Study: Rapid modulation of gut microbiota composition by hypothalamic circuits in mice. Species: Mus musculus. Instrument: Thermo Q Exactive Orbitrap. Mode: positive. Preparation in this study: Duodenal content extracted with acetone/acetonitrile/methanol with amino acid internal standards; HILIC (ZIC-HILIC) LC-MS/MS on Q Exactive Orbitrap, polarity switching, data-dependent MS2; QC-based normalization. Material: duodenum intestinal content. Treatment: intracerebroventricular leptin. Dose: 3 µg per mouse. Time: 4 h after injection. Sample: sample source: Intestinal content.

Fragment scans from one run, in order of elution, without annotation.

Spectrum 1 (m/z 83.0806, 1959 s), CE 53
55.8865	90
58.5537	92
59.0059	88
60.3501	85
61.9258	95
73.4391	100

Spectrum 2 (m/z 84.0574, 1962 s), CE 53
56.0498	100
59.9950	39
63.0941	40

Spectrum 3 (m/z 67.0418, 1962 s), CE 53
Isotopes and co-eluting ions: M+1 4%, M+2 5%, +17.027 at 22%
59.7244	98
60.1519	100

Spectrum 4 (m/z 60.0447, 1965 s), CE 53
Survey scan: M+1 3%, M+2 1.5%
57.0481	5
60.0447	100

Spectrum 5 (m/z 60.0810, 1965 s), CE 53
53.0525	1
60.0811	100

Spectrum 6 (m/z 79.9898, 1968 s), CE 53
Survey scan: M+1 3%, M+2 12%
50.8637	83
51.7445	74
53.7876	84
63.4058	87
71.5790	97
73.7500	80
75.8205	100

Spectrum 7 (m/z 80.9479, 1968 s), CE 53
53.9979	52
54.0342	100

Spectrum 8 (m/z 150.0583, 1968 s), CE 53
56.0499	100
61.0109	91
98.0703	56
104.0532	87
134.1542	68

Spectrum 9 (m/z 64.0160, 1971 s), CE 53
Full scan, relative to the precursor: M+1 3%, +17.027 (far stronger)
58.1765	54
59.0081	53
64.0185	100

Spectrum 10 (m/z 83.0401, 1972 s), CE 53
74.0604	63
74.0965	100
78.0527	46

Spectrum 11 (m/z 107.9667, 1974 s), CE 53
63.0001	100
72.0965	62

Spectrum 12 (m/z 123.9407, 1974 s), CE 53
77.0915	100
106.0657	30

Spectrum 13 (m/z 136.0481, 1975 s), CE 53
62.9398	33
69.9226	39
92.0031	43
119.0353	100

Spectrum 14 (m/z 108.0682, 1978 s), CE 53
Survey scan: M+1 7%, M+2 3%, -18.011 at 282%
54.6705	85
62.2476	82
65.8064	77
67.0420	100
68.3622	86
69.7306	85

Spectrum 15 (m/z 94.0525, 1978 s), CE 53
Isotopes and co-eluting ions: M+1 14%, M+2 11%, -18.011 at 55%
52.0187	100
60.9276	56
89.9145	56

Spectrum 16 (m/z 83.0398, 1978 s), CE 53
83.0605	100
